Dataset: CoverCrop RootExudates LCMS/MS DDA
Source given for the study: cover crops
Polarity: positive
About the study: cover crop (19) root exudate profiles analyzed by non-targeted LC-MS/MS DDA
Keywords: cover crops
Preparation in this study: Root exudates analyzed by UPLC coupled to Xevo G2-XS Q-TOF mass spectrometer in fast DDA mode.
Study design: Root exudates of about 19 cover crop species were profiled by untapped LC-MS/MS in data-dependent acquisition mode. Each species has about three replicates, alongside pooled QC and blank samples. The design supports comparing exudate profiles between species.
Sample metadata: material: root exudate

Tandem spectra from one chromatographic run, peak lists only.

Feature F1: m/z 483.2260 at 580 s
> {165.0648, 8}
> {165.0782, 4}
> {193.0630, 15}
> {194.0710, 3}
> {247.1427, 4}
> {249.1239, 100}
> {250.1292, 11}
> {331.2033, 54}
> {332.2026, 4}
> {332.2136, 3}
> {369.1495, 4}
> {401.1733, 2}
> {454.2731, 2}

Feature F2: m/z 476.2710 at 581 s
> {133.0876, 100}

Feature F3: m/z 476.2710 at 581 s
> {475.7971, 1}
> {476.2943, 100}
> {476.3523, 1}

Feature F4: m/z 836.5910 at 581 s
> {127.1259, 12}
> {133.0846, 19}
> {177.1127, 39}
> {177.1207, 39}
> {221.1379, 18}
> {265.1681, 19}
> {353.2093, 16}
> {353.2208, 14}
> {429.2457, 12}
> {451.1636, 13}
> {755.9941, 12}
> {792.9254, 19}
> {819.5630, 30}
> {836.5839, 100}

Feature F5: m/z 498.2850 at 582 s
> {498.3086, 100}

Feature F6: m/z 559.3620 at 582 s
> {89.0592, 36}
> {89.0658, 22}
> {121.0637, 24}
> {121.0738, 15}
> {122.0703, 8}
> {133.0875, 100}
> {165.0930, 25}
> {177.1095, 10}
> {178.1014, 6}
> {233.1908, 28}
> {277.2105, 15}
> {277.2215, 48}
> {292.1885, 8}
> {359.2081, 7}

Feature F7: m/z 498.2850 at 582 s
> {498.3076, 100}

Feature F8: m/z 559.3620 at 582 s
> {89.0567, 35}
> {89.0628, 13}
> {121.0631, 12}
> {121.0702, 12}
> {131.0786, 10}
> {133.0875, 100}
> {165.0893, 24}
> {177.1102, 24}
> {233.1915, 75}
> {277.2149, 59}
> {278.2192, 20}
> {292.1975, 13}
> {465.8522, 19}
> {528.3309, 13}

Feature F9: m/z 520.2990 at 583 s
> {291.0087, 100}

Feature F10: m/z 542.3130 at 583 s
> {133.0851, 100}
> {280.2077, 77}

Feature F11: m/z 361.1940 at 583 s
> {111.0077, 26}
> {129.0183, 100}
> {139.0022, 13}
> {185.0814, 10}

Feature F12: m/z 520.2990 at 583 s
> {89.0630, 83}
> {314.1615, 100}

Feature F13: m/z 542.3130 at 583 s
> {102.0727, 100}

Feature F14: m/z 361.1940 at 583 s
> {111.0082, 25}
> {129.0184, 100}
> {130.0222, 2}
> {139.0030, 14}
> {185.0829, 9}

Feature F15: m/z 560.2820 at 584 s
> {240.0400, 20}
> {264.0939, 13}
> {268.0717, 56}
> {273.1013, 13}
> {296.1010, 72}
> {324.1330, 100}
> {325.1357, 9}
> {352.1633, 74}
> {352.6637, 29}
> {352.6775, 9}
> {353.1669, 7}
> {380.1960, 40}
> {380.2084, 13}
> {380.6998, 24}

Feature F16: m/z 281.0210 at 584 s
> {107.0884, 35}
> {123.1166, 29}
> {134.0590, 27}
> {135.0851, 27}
> {141.9814, 35}
> {149.0987, 24}
> {184.1105, 83}
> {185.1192, 100}
> {202.0479, 24}
> {205.1755, 42}
> {209.1499, 25}
> {239.1634, 31}
> {248.9915, 52}
> {249.0025, 66}

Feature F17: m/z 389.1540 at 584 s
> {146.9886, 16}
> {156.9800, 28}
> {188.9867, 100}
> {189.9875, 25}
> {191.0222, 15}
> {212.9879, 18}
> {220.9934, 43}
> {221.9922, 30}
> {243.0100, 16}
> {261.0265, 17}
> {277.0541, 16}
> {303.0780, 20}
> {305.0168, 24}
> {307.0121, 22}

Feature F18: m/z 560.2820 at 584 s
> {240.0388, 24}
> {245.0694, 8}
> {264.0929, 25}
> {268.0688, 45}
> {268.0844, 8}
> {273.0970, 10}
> {292.1253, 13}
> {296.1010, 88}
> {324.1346, 100}
> {325.1349, 7}
> {352.1641, 96}
> {352.6659, 34}
> {380.1952, 68}
> {380.6975, 22}

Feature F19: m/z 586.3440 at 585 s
> {133.0844, 93}
> {133.0972, 100}
> {145.1279, 85}
> {199.1301, 71}

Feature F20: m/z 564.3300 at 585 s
> {124.0840, 73}
> {133.0889, 91}
> {155.0820, 77}
> {384.1879, 79}
> {431.1457, 65}
> {482.1330, 100}
> {488.8262, 75}
> {529.5303, 83}

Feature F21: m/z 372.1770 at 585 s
> {149.0067, 21}
> {172.0098, 100}
> {174.0187, 12}
> {180.0015, 11}
> {181.0242, 11}
> {198.0033, 14}
> {202.1007, 21}
> {204.0168, 29}
> {223.0136, 12}
> {232.0509, 29}
> {246.2241, 13}
> {260.0894, 11}
> {267.1173, 11}
> {359.0838, 15}

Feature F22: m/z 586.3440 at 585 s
> {124.0781, 64}
> {133.0842, 100}
> {432.2689, 59}

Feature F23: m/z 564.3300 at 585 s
> {80.0559, 41}
> {89.0598, 46}
> {133.0910, 100}
> {136.0752, 41}
> {237.1590, 41}
> {310.1820, 33}
> {408.9474, 37}
> {533.7497, 36}
> {546.3774, 59}
> {548.3339, 33}
> {548.4763, 60}

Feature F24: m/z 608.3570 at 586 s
> {133.0852, 100}

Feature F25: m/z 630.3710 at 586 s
> {630.2976, 1}
> {630.3846, 100}
> {630.4612, 1}

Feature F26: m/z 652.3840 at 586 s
> {133.0843, 100}

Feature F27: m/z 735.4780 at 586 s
> {87.0456, 16}
> {89.0598, 49}
> {131.0684, 13}
> {133.0862, 84}
> {133.0948, 38}
> {149.0994, 13}
> {175.0993, 13}
> {177.1106, 48}
> {193.1225, 16}
> {233.1888, 17}
> {277.2191, 100}
> {278.2269, 17}
> {321.2439, 14}
> {679.2359, 15}

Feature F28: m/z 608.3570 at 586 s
> {133.0822, 100}
> {572.3827, 62}

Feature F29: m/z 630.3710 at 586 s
> {133.0926, 100}

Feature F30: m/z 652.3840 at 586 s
> {133.0890, 100}
> {199.1225, 94}
> {471.2334, 85}

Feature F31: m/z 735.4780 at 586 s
> {87.0434, 18}
> {89.0587, 20}
> {121.0640, 6}
> {131.0722, 33}
> {133.0861, 60}
> {165.0894, 7}
> {177.1107, 24}
> {221.1381, 7}
> {233.1896, 10}
> {259.2058, 8}
> {277.2117, 38}
> {277.2258, 12}
> {321.2475, 8}
> {735.4861, 100}

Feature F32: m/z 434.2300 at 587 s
> {142.0602, 32}
> {163.1179, 52}
> {199.1201, 28}
> {269.1798, 44}
> {274.1909, 25}
> {313.2088, 57}
> {313.2250, 48}
> {316.2371, 36}
> {320.1485, 25}
> {359.1953, 23}
> {393.1622, 100}
> {394.1581, 25}
> {416.2381, 28}
> {417.3065, 31}

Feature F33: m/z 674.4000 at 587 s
> {133.0863, 100}
> {155.0934, 31}
> {177.1148, 33}
> {201.1246, 30}
> {369.0065, 30}
> {489.5948, 30}

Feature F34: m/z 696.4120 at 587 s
> {111.0866, 64}
> {177.1106, 86}
> {199.1281, 95}
> {442.9357, 70}
> {491.9419, 74}
> {652.4302, 100}
> {674.8372, 48}

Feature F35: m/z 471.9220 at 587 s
> {121.0719, 19}
> {220.1739, 41}
> {233.2085, 37}
> {308.1178, 18}
> {349.1895, 19}
> {390.1504, 21}
> {390.1996, 100}
> {390.2150, 24}
> {391.1917, 17}
> {391.2255, 23}
> {399.1729, 26}
> {411.3121, 19}
> {431.2406, 19}
> {455.2825, 29}

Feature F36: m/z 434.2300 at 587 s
> {164.1079, 37}
> {220.1430, 47}
> {261.1438, 39}
> {271.1545, 36}
> {313.1973, 63}
> {313.2101, 100}
> {318.6749, 34}
> {321.2074, 52}
> {342.1060, 35}
> {393.1544, 43}
> {393.1756, 48}
> {394.1657, 67}
> {416.3041, 35}
> {417.3165, 43}

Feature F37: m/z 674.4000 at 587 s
> {117.0922, 63}
> {133.0856, 75}
> {133.0937, 89}
> {146.0954, 52}
> {279.0931, 69}
> {340.2746, 71}
> {395.3039, 53}
> {400.1725, 57}
> {404.7932, 49}
> {550.3521, 71}
> {559.9200, 100}
> {561.3679, 52}
> {611.4366, 72}
> {634.3156, 60}

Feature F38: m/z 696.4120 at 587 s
> {101.1238, 100}
> {154.0919, 71}
> {177.1200, 89}
> {295.2407, 75}
> {355.1936, 70}
> {413.1120, 54}
> {421.1437, 76}
> {435.3265, 62}
> {576.1942, 59}
> {635.1550, 76}
> {652.7130, 83}
> {668.5492, 60}
> {675.4101, 65}
> {690.9805, 56}

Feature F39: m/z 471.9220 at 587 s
> {95.0875, 32}
> {204.1008, 32}
> {205.0966, 59}
> {287.0572, 42}
> {317.6808, 70}
> {349.1664, 89}
> {390.1916, 96}
> {390.3620, 34}
> {393.1274, 44}
> {399.1761, 50}
> {415.2980, 66}
> {431.2052, 34}
> {442.2225, 35}
> {455.2968, 100}

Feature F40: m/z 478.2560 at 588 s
> {411.2693, 100}

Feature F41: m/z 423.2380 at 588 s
> {112.1213, 6}
> {116.0873, 4}
> {142.9464, 5}
> {219.1112, 4}
> {224.2093, 5}
> {225.0214, 3}
> {326.1653, 4}
> {327.1403, 13}
> {332.2014, 6}
> {337.2180, 4}
> {359.2083, 5}
> {382.2680, 9}
> {383.1780, 4}
> {383.2051, 100}

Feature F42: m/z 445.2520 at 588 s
> {89.0635, 36}
> {121.0699, 49}
> {123.0838, 39}
> {133.0862, 31}
> {157.1096, 28}
> {188.0992, 100}
> {228.1326, 27}
> {229.0939, 44}
> {290.0620, 30}
> {345.6955, 34}
> {361.0750, 31}
> {404.2500, 59}
> {407.2030, 27}
> {428.2023, 40}

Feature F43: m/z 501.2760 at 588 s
> {185.0779, 60}
> {227.1373, 78}
> {261.1548, 100}
> {273.1611, 73}
> {280.1702, 49}
> {284.7700, 95}
> {300.9901, 60}
> {385.3039, 67}
> {399.1824, 54}
> {404.1070, 52}
> {421.2239, 94}
> {429.2346, 58}
> {461.1605, 59}
> {461.2901, 52}

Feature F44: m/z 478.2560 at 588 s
> {478.2380, 9}
> {478.2808, 100}

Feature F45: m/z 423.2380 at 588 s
> {148.0787, 6}
> {152.1084, 15}
> {189.0416, 6}
> {198.1472, 6}
> {228.1387, 9}
> {298.2017, 6}
> {306.1273, 6}
> {327.1433, 12}
> {383.0029, 6}
> {383.2015, 100}
> {387.2677, 7}
> {387.3091, 7}
> {407.1938, 7}
> {423.2431, 13}

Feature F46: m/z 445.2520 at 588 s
> {119.0865, 22}
> {121.0678, 16}
> {137.0579, 22}
> {209.0836, 20}
> {210.1018, 18}
> {236.1722, 20}
> {263.1539, 16}
> {287.1554, 24}
> {370.2414, 21}
> {404.2254, 20}
> {405.2564, 25}
> {428.3719, 24}
> {431.2816, 18}
> {445.2514, 100}

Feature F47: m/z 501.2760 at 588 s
> {103.0458, 41}
> {110.0337, 42}
> {127.1142, 46}
> {144.0783, 39}
> {189.1201, 38}
> {261.1641, 57}
> {277.1343, 43}
> {281.1385, 48}
> {377.2363, 100}
> {398.9179, 37}
> {461.1524, 64}
> {475.2652, 48}
> {475.7700, 51}
> {499.5996, 71}

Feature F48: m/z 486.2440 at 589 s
> {117.1024, 92}
> {133.0839, 52}
> {155.0944, 47}
> {258.1155, 56}
> {305.1610, 41}
> {330.1518, 67}
> {359.2240, 41}
> {371.1714, 100}
> {404.2917, 47}
> {405.2252, 63}
> {429.3234, 61}
> {442.2449, 54}
> {446.3553, 73}
> {450.2799, 42}

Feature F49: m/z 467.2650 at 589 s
> {89.0607, 58}
> {100.1213, 76}
> {175.1192, 86}
> {177.0979, 59}
> {227.1943, 78}
> {266.0718, 69}
> {267.2974, 58}
> {339.1546, 66}
> {408.2078, 59}
> {408.3831, 62}
> {411.2194, 62}
> {427.2126, 100}
> {431.2516, 65}
> {451.2314, 66}

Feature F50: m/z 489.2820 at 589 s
> {155.0118, 40}
> {221.1025, 40}
> {363.1812, 79}
> {365.1544, 67}
> {365.2371, 36}
> {366.1421, 84}
> {366.1537, 74}
> {367.1444, 78}
> {373.8120, 31}
> {407.1738, 32}
> {449.2068, 31}
> {449.2944, 40}
> {456.2786, 68}
> {489.2786, 100}

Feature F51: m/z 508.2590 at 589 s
> {121.0708, 25}
> {233.0697, 24}
> {305.1551, 29}
> {321.2347, 50}
> {325.1487, 24}
> {332.1194, 41}
> {395.2080, 29}
> {426.1466, 24}
> {429.1574, 52}
> {467.2441, 23}
> {478.2960, 30}
> {486.2606, 100}
> {491.3032, 30}
> {505.3276, 24}

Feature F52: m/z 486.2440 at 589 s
> {89.0588, 96}
> {121.0620, 72}
> {121.0680, 59}
> {133.0863, 100}
> {133.0978, 77}
> {213.1744, 58}
> {233.1850, 60}
> {237.2203, 75}
> {361.2075, 70}
> {365.1548, 94}
> {427.2961, 77}
> {451.3148, 58}
> {464.2702, 80}
> {468.3078, 60}

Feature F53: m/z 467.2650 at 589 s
> {89.0596, 36}
> {133.0925, 30}
> {149.1001, 27}
> {177.1299, 29}
> {185.1428, 33}
> {296.2094, 25}
> {301.2188, 43}
> {315.2367, 24}
> {322.2823, 30}
> {388.2881, 43}
> {431.3133, 40}
> {451.2295, 27}
> {451.2778, 25}
> {467.2639, 100}

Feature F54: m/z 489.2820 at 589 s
> {111.0823, 37}
> {201.1722, 44}
> {210.1050, 44}
> {363.1816, 36}
> {365.1530, 37}
> {366.1649, 71}
> {367.1494, 100}
> {368.2336, 37}
> {384.3100, 36}
> {390.7272, 39}
> {408.2096, 42}
> {446.3223, 49}
> {448.2391, 34}
> {451.2358, 87}

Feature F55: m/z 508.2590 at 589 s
> {133.0932, 51}
> {221.0860, 70}
> {259.1026, 37}
> {277.2143, 39}
> {295.1803, 56}
> {385.1152, 74}
> {386.1143, 77}
> {426.1437, 100}
> {426.1616, 43}
> {467.2802, 54}
> {471.3311, 48}
> {486.2583, 95}
> {486.2779, 39}
> {486.7610, 36}

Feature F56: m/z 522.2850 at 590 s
> {522.2327, 1}
> {522.2548, 3}
> {522.3070, 100}

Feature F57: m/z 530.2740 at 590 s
> {95.0926, 43}
> {127.0843, 88}
> {177.1225, 34}
> {277.0962, 37}
> {317.2191, 31}
> {371.1643, 55}
> {372.2293, 46}
> {489.1247, 40}
> {497.3369, 54}
> {498.8555, 50}
> {499.2998, 71}
> {502.3743, 34}
> {508.7818, 100}
> {508.8002, 34}

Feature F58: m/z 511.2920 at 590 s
> {133.0885, 90}
> {148.0277, 39}
> {149.1016, 100}
> {208.0157, 55}
> {280.1917, 100}
> {287.0741, 37}
> {314.1309, 35}
> {327.1982, 35}
> {345.2330, 40}
> {365.1856, 37}
> {400.2121, 38}
> {408.3256, 45}
> {455.2418, 40}
> {471.2629, 72}

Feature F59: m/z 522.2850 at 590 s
> {522.2316, 1}
> {522.2619, 8}
> {522.3062, 100}

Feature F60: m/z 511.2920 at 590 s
> {131.0952, 100}
> {133.0893, 77}
> {177.1353, 59}
> {266.1308, 38}
> {294.0618, 37}
> {312.1416, 43}
> {341.1851, 39}
> {366.1808, 40}
> {435.2975, 36}
> {439.3355, 53}
> {451.2450, 54}
> {451.4008, 52}
> {453.1868, 59}
> {493.2924, 90}

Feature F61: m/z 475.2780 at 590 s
> {167.1089, 36}
> {205.0855, 59}
> {245.1203, 40}
> {247.1288, 100}
> {247.1475, 32}
> {258.1789, 28}
> {265.1130, 22}
> {267.0916, 21}
> {278.2296, 23}
> {392.1896, 23}
> {393.1702, 44}
> {413.3063, 36}
> {429.0535, 26}
> {457.2987, 21}

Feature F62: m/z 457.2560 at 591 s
> {115.0422, 74}
> {193.0604, 57}
> {231.0884, 97}
> {261.1420, 86}
> {277.2052, 62}
> {278.1818, 71}
> {293.2067, 75}
> {369.2462, 94}
> {376.1736, 71}
> {398.3242, 86}
> {411.0845, 100}
> {413.2726, 65}
> {413.3267, 83}
> {415.2859, 77}

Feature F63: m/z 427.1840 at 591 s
> {112.1157, 54}
> {113.0707, 51}
> {119.0874, 75}
> {133.1082, 39}
> {173.1405, 53}
> {195.0988, 47}
> {259.1644, 46}
> {296.2000, 100}
> {300.2383, 45}
> {319.7126, 59}
> {346.2686, 43}
> {366.2342, 51}
> {386.1287, 43}
> {386.2594, 70}

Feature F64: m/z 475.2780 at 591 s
> {105.0699, 13}
> {110.0626, 12}
> {133.1040, 11}
> {191.1051, 21}
> {205.0810, 17}
> {247.1319, 100}
> {265.1371, 11}
> {277.2617, 11}
> {317.2043, 13}
> {353.1716, 11}
> {393.1711, 17}
> {415.2945, 18}
> {417.3074, 12}
> {434.2795, 38}

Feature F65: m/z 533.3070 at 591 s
> {110.1009, 10}
> {230.1620, 13}
> {306.1981, 9}
> {317.1497, 14}
> {349.1898, 19}
> {407.2061, 11}
> {423.1754, 9}
> {434.1996, 11}
> {434.2310, 10}
> {447.1842, 13}
> {461.3071, 13}
> {511.2383, 9}
> {516.3915, 10}
> {533.3117, 100}

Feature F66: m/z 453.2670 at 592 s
> {125.0206, 3}
> {127.1200, 5}
> {295.2257, 4}
> {361.1945, 3}
> {371.1625, 100}
> {372.1618, 22}
> {372.1808, 6}
> {395.2611, 5}
> {396.1610, 3}
> {407.1974, 3}
> {412.0438, 3}
> {412.2156, 4}
> {413.1778, 8}
> {435.2763, 3}

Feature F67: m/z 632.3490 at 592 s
> {201.1164, 26}
> {236.1461, 33}
> {317.2945, 27}
> {353.1768, 35}
> {408.1743, 34}
> {421.7856, 26}
> {491.3366, 65}
> {509.9753, 27}
> {551.2583, 44}
> {583.3248, 44}
> {589.3164, 100}
> {597.3433, 26}
> {615.3328, 36}
> {615.3967, 27}

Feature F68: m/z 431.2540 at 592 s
> {129.0714, 60}
> {185.0361, 50}
> {188.1459, 100}
> {221.1459, 50}
> {239.1198, 40}
> {248.2048, 48}
> {263.1769, 50}
> {287.1663, 40}
> {291.1550, 40}
> {312.2992, 40}
> {343.2777, 43}
> {398.2175, 55}
> {413.3147, 59}
> {424.7183, 61}

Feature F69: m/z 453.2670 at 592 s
> {133.0820, 2}
> {133.0874, 3}
> {171.1552, 3}
> {199.1602, 2}
> {241.1182, 3}
> {253.1249, 4}
> {340.1214, 4}
> {371.1645, 100}
> {372.1592, 6}
> {372.1707, 8}
> {372.1863, 5}
> {395.2370, 3}
> {413.2120, 2}
> {418.2465, 3}

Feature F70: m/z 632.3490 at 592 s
> {205.1686, 25}
> {277.1846, 25}
> {330.1541, 25}
> {337.0611, 25}
> {375.8055, 33}
> {414.2725, 31}
> {468.1794, 26}
> {491.3282, 58}
> {527.3743, 31}
> {547.0892, 27}
> {577.4023, 46}
> {580.2574, 29}
> {589.3092, 100}
> {598.7786, 37}

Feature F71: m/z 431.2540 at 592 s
> {100.1104, 25}
> {133.1009, 56}
> {134.0670, 48}
> {145.0604, 28}
> {207.2037, 23}
> {231.1442, 33}
> {270.2707, 35}
> {277.1774, 100}
> {293.1771, 64}
> {332.2281, 31}
> {368.1922, 42}
> {372.1743, 25}
> {372.2458, 33}
> {413.1902, 26}

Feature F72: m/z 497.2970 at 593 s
> {59.0499, 74}
> {115.1163, 51}
> {134.0989, 68}
> {173.1526, 36}
> {180.1501, 41}
> {225.1011, 68}
> {248.9767, 60}
> {344.2021, 48}
> {371.1489, 39}
> {383.7892, 85}
> {417.1788, 100}
> {419.2680, 42}
> {419.2849, 82}
> {457.2437, 43}

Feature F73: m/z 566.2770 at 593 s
> {137.0620, 100}
> {179.1002, 92}
> {250.1101, 48}
> {282.1587, 90}
> {318.2427, 49}
> {345.2284, 46}
> {359.1960, 66}
> {368.2144, 83}
> {396.2790, 42}
> {399.1862, 45}
> {494.3337, 53}
> {520.3037, 56}
> {547.3181, 62}
> {559.0038, 61}

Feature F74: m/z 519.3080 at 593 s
> {109.1010, 74}
> {165.1315, 98}
> {191.0686, 71}
> {193.0543, 100}
> {226.1526, 55}
> {239.1161, 52}
> {289.1931, 51}
> {385.1713, 57}
> {412.7627, 89}
> {438.1505, 69}
> {474.2581, 60}
> {476.3487, 52}
> {478.3454, 52}
> {501.3653, 65}

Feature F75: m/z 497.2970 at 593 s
> {117.0903, 100}
> {125.1066, 68}
> {253.7196, 35}
> {280.1073, 59}
> {316.1731, 38}
> {333.1427, 35}
> {340.1605, 38}
> {366.9092, 43}
> {367.2365, 49}
> {397.3355, 50}
> {419.2705, 93}
> {456.2731, 42}
> {462.2601, 42}
> {480.3191, 47}

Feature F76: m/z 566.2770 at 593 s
> {239.1636, 81}
> {241.1743, 52}
> {335.2164, 53}
> {342.9643, 69}
> {437.2784, 100}
> {451.3559, 64}
> {485.2624, 85}
> {526.2076, 64}
> {526.2785, 53}
> {526.3031, 84}
> {527.3514, 62}
> {530.3743, 74}
> {541.2907, 53}
> {549.2642, 52}

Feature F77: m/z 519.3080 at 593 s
> {256.1848, 56}
> {337.2485, 100}
> {419.2340, 68}
> {421.0375, 67}
> {437.1892, 58}
> {457.3321, 47}
> {461.2671, 64}
> {461.3267, 45}
> {472.2007, 55}
> {478.2611, 45}
> {479.0549, 49}
> {479.3231, 60}
> {501.3194, 59}
> {510.7175, 52}

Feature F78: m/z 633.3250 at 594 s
> {121.0994, 4}
> {275.1780, 3}
> {369.1731, 4}
> {370.2074, 3}
> {433.2734, 3}
> {532.7469, 6}
> {559.2104, 3}
> {562.7790, 4}
> {564.3306, 5}
> {573.3810, 3}
> {595.3045, 3}
> {600.3971, 5}
> {615.3293, 6}
> {633.3303, 100}

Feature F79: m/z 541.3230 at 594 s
> {177.0305, 100}
> {193.0038, 45}
> {228.2071, 53}
> {235.2125, 48}
> {384.2033, 42}
> {403.3499, 48}
> {410.1700, 40}
> {428.1868, 46}
> {460.2987, 61}
> {500.2786, 52}
> {523.3064, 40}
> {524.3004, 49}
> {524.3264, 45}
> {532.8235, 51}

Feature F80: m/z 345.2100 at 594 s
> {81.0768, 100}
> {98.0179, 67}
> {99.0449, 47}
> {116.0350, 39}
> {167.1076, 39}
> {169.1029, 50}
> {176.0719, 56}
> {180.8637, 41}
> {190.1708, 44}
> {197.0884, 48}
> {209.0620, 52}
> {213.0943, 41}
> {263.2097, 45}
> {317.6839, 59}

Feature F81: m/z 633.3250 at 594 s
> {115.0781, 5}
> {262.1510, 3}
> {289.1219, 4}
> {307.2626, 5}
> {313.1172, 4}
> {333.2134, 5}
> {437.2969, 4}
> {507.3610, 4}
> {516.4000, 4}
> {519.3324, 4}
> {534.3199, 4}
> {569.2842, 4}
> {577.1642, 4}
> {633.3300, 100}

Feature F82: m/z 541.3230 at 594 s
> {198.9773, 35}
> {216.0421, 35}
> {227.2089, 100}
> {228.2089, 71}
> {263.1592, 35}
> {321.2015, 45}
> {333.1461, 35}
> {370.2329, 45}
> {377.1798, 35}
> {453.1923, 34}
> {466.3045, 35}
> {505.3188, 52}
> {509.2000, 45}
> {523.2997, 76}

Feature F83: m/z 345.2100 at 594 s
> {132.0862, 19}
> {133.0256, 24}
> {135.0787, 34}
> {145.0894, 52}
> {175.1513, 24}
> {217.0776, 19}
> {222.9759, 34}
> {223.0609, 29}
> {245.0856, 76}
> {258.1302, 43}
> {260.2365, 24}
> {287.2036, 100}
> {295.0187, 22}
> {328.2992, 36}

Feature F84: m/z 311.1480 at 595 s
> {91.0552, 51}
> {105.0695, 100}
> {117.0686, 19}
> {119.0840, 52}
> {119.0923, 31}
> {120.0887, 18}
> {127.0288, 19}
> {131.0883, 21}
> {133.1053, 43}
> {139.0414, 29}
> {141.0501, 33}
> {147.1166, 38}
> {159.1178, 29}
> {265.1049, 19}

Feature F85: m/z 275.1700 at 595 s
> {69.0680, 25}
> {91.0586, 97}
> {93.0693, 24}
> {105.0693, 34}
> {105.0761, 48}
> {117.0659, 42}
> {119.0856, 100}
> {121.0974, 46}
> {131.0860, 55}
> {133.0974, 39}
> {147.1154, 39}
> {147.1250, 68}
> {157.1062, 24}
> {260.1404, 25}

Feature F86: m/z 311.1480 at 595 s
> {91.0527, 94}
> {92.0556, 25}
> {105.0710, 100}
> {107.0922, 28}
> {119.0833, 64}
> {127.0384, 43}
> {131.0831, 30}
> {133.0987, 37}
> {141.0524, 33}
> {147.1167, 74}
> {159.1241, 24}
> {173.1291, 22}
> {279.1192, 32}
> {294.1435, 54}

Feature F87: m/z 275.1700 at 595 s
> {93.0712, 23}
> {105.0692, 48}
> {111.0842, 21}
> {117.0724, 58}
> {119.0889, 100}
> {129.0737, 27}
> {135.1329, 41}
> {145.0977, 37}
> {147.1145, 39}
> {147.1237, 28}
> {161.1338, 35}
> {175.1255, 25}
> {183.1174, 23}
> {189.1696, 38}

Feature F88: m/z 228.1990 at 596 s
> {72.0454, 23}
> {100.0760, 17}
> {100.0811, 20}
> {100.9559, 11}
> {102.0890, 19}
> {102.0965, 44}
> {116.1028, 36}
> {116.1095, 100}
> {130.1211, 26}
> {141.0233, 10}
> {144.1386, 17}
> {158.0937, 12}
> {183.1068, 10}
> {211.1510, 12}

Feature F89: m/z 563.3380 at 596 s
> {224.9479, 28}
> {232.1239, 31}
> {246.1905, 27}
> {251.1302, 34}
> {347.2127, 34}
> {381.2484, 29}
> {417.2428, 27}
> {417.2528, 58}
> {418.4023, 57}
> {419.2616, 31}
> {441.7991, 42}
> {466.2301, 100}
> {506.3238, 48}
> {523.3343, 31}

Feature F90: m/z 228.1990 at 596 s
> {72.0425, 38}
> {87.0665, 22}
> {95.0849, 14}
> {96.0402, 12}
> {96.0870, 13}
> {100.0775, 16}
> {102.0905, 73}
> {102.0967, 57}
> {107.0604, 22}
> {116.1077, 100}
> {130.1207, 22}
> {130.1261, 13}
> {131.0869, 14}
> {144.1447, 18}

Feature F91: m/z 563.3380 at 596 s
> {111.0861, 55}
> {144.0853, 38}
> {238.1938, 43}
> {240.1219, 48}
> {271.1128, 36}
> {327.1508, 35}
> {417.2483, 100}
> {417.2627, 77}
> {417.7693, 35}
> {441.7990, 61}
> {447.2871, 34}
> {459.3550, 39}
> {466.2368, 60}
> {474.2756, 35}
